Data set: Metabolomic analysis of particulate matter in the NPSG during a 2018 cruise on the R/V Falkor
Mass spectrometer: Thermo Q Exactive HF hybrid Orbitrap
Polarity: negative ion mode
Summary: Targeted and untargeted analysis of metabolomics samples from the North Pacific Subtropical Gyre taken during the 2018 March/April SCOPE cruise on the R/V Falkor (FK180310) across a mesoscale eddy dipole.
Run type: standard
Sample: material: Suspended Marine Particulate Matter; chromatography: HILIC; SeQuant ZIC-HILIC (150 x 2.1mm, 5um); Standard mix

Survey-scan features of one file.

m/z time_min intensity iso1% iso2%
134.071 8.64 2.1e5 - -
202.073 8.64 1.9e5 - -
185.082 8.64 1.8e5 - -
96.911 8.64 1.8e5 - -
219.087 8.64 1.7e5 - -
114.019 8.64 1.7e5 - -
184.062 8.64 1.6e5 - -
135.055 8.64 1.5e5 - -
100.039 8.64 1.5e5 - -
111.019 8.64 1.4e5 - -
74.024 8.64 1.3e5 - -
97.039 8.64 1.2e5 - -
108.056 8.64 1.1e5 - -
152.046 8.64 1.1e5 - -
84.019 8.64 1.1e5 - -
123.019 8.64 9.3e4 - -
139.050 8.64 8.7e4 - -
81.045 8.66 3.8e5 - -
165.018 8.66 1.1e5 - -
138.030 8.66 9.1e4 - -
116.933 8.67 4.9e5 - -
142.962 8.67 1.2e5 - -
165.077 8.67 7.2e4 - -
148.961 8.69 4.9e5 - -
253.093 8.69 4.8e5 - -
135.982 8.69 1.8e5 - -
149.994 8.69 1.2e5 - -
227.340 8.70 1.9e5 - -
252.884 8.70 1.1e5 - -
157.000 8.72 1.8e5 - -
311.897 8.75 8.3e4 - -
155.999 8.76 5.3e5 - -
192.972 8.76 3.6e5 - -
125.899 8.76 3.0e5 - -
227.336 8.76 1.8e5 - -
350.867 8.76 1.3e5 - -
136.978 8.76 1.1e5 - -
129.091 8.76 1.0e5 - -
214.832 8.76 1.0e5 - -
174.940 8.76 9.9e4 - -
60.016 8.76 8.2e4 - -
307.140 8.76 7.8e4 - -
348.870 8.78 5.3e5 - -
206.952 8.78 1.8e5 - -
254.882 8.78 1.5e5 - -
213.149 8.78 1.1e5 - -
117.003 8.78 9.2e4 - -
61.017 8.79 4.1e5 - -
61.036 8.79 2.2e5 - -
127.896 8.79 1.3e5 - -
262.728 8.79 9.9e4 - -
258.733 8.79 9.0e4 - -
205.071 8.81 4.3e5 - -
260.730 8.81 1.5e5 - -
117.091 8.81 9.0e4 - -
61.017 8.82 4.0e5 - -
255.736 8.82 2.2e5 - -
60.870 8.84 5.3e5 - -
257.734 8.84 4.8e5 - -
261.729 8.84 2.0e5 - -
125.035 8.84 1.7e5 - -
99.019 8.84 1.7e5 - -
61.009 8.84 1.3e5 - -
137.035 8.84 1.2e5 - -
104.024 8.84 8.3e4 - -
259.732 8.85 4.6e5 - -
157.997 8.85 1.8e5 - -
289.129 8.85 1.3e5 - -
160.051 8.87 1.6e5 - -
116.024 8.87 1.5e5 - -
121.040 8.87 1.3e5 - -
108.019 8.87 1.1e5 - -
137.939 8.87 7.8e4 - -
171.067 8.88 6.4e5 - -
60.967 8.88 6.3e5 - -
130.040 8.88 6.0e5 - -
131.035 8.88 5.7e5 - -
120.056 8.88 5.4e5 - -
118.040 8.88 4.4e5 - -
163.062 8.88 4.3e5 - -
150.066 8.88 3.8e5 - -
162.066 8.88 3.0e5 - -
198.078 8.88 2.9e5 - -
65.997 8.88 2.7e5 - -
93.008 8.88 2.1e5 - -
189.077 8.88 2.1e5 - -
177.077 8.88 2.0e5 - -
172.062 8.88 1.9e5 - -
202.073 8.88 1.8e5 - -
146.035 8.88 1.6e5 - -
213.089 8.88 1.5e5 - -
133.040 8.88 1.4e5 - -
119.024 8.88 1.4e5 - -
97.040 8.88 1.1e5 - -
191.093 8.88 1.1e5 - -
108.055 8.88 8.7e4 - -
249.970 8.90 1.5e5 - -
214.080 8.90 6.9e4 - -
213.784 8.91 5.0e5 - -
98.024 8.91 2.5e5 - -
84.008 8.91 1.4e5 - -
60.974 8.91 1.2e5 - -
111.019 8.91 1.2e5 - -
182.810 8.91 1.2e5 - -
273.135 8.91 1.1e5 - -
87.019 8.91 9.8e4 - -
140.046 8.91 9.4e4 - -
215.781 8.93 3.5e5 - -
211.786 8.93 2.5e5 - -
213.073 8.93 9.7e4 - -
217.779 8.94 1.1e5 - -
231.087 8.94 1.1e5 - -
171.138 8.94 9.2e4 - -
74.961 8.97 4.1e5 - -
80.011 8.97 3.1e5 - -
190.943 8.97 1.7e5 - -
227.339 8.97 1.7e5 - -
214.783 8.97 1.2e5 - -
157.051 8.99 3.5e5 - -
175.062 8.99 2.6e5 - -
118.040 9.00 3.7e5 - -
189.078 9.00 1.7e5 - -
172.830 9.03 1.0e5 - -
259.119 9.03 1.0e5 - -
152.970 9.03 9.4e4 - -
150.055 9.03 8.6e4 - -
61.002 9.05 4.0e5 - -
138.859 9.05 1.3e5 - -
233.103 9.05 6.7e4 - -
208.941 9.06 2.1e5 - -
171.831 9.08 6.4e5 - -
60.870 9.09 5.0e5 - -
173.828 9.09 1.6e5 - -
136.876 9.09 8.2e4 - -
187.097 9.11 1.3e5 - -
89.023 9.11 7.5e4 - -
99.044 9.11 6.9e4 - -
210.938 9.12 1.8e5 - -
103.039 9.12 7.7e4 - -
131.035 9.14 5.9e5 - -
122.035 9.14 2.6e5 - -
201.077 9.14 1.2e5 - -
61.005 9.14 9.5e4 - -
74.024 9.14 9.3e4 - -
61.009 9.15 1.1e5 - -
60.974 9.15 1.1e5 - -
61.010 9.17 9.8e4 - -
231.087 9.17 9.4e4 - -
209.941 9.19 9.8e4 - -
60.979 9.22 9.5e4 - -
137.940 9.22 8.3e4 - -
128.900 9.23 1.8e5 - -
172.841 9.26 1.2e5 - -
160.051 9.28 8.1e4 - -
228.872 9.28 6.9e4 - -
174.839 9.29 2.1e5 - -
186.078 9.31 1.7e5 - -
185.082 9.31 7.5e4 - -
99.019 9.31 6.8e4 - -
111.019 9.34 9.6e4 - -
96.008 9.34 7.9e4 - -
134.071 9.34 6.9e4 - -
111.055 9.34 6.6e4 - -
136.880 9.35 1.1e5 - -
176.836 9.37 1.2e5 - -
246.057 9.37 1.2e5 - -
213.073 9.37 7.5e4 - -
61.009 9.38 8.0e4 - -
210.931 9.38 6.5e4 - -
253.093 9.40 1.2e5 - -
227.908 9.40 9.3e4 - -
119.024 9.41 7.8e4 - -
228.904 9.43 2.4e5 - -
186.890 9.43 1.2e5 - -
108.936 9.44 2.9e5 - -
289.070 9.44 2.2e5 - -
93.960 9.46 5.0e5 - -
110.933 9.46 1.1e5 - -
258.921 9.46 7.6e4 - -
244.873 9.46 7.2e4 - -
145.051 9.47 6.3e5 - -
92.024 9.47 4.7e5 - -
136.051 9.47 3.6e5 - -
110.035 9.47 2.4e5 - -
96.953 9.47 2.1e5 - -
172.062 9.47 1.4e5 - -
155.910 9.49 5.1e5 - -
250.836 9.49 9.5e4 - -
60.983 9.50 4.2e5 - -
319.736 9.50 1.7e5 - -
227.335 9.52 1.0e5 - -
126.903 9.54 4.7e5 - -
184.893 9.54 1.8e5 - -
154.017 9.54 1.3e5 - -
115.920 9.54 1.0e5 - -
159.905 9.54 9.6e4 - -
314.906 9.54 9.6e4 - -
286.765 9.54 9.0e4 - -
217.857 9.54 6.8e4 - -
320.732 9.55 5.0e5 - -
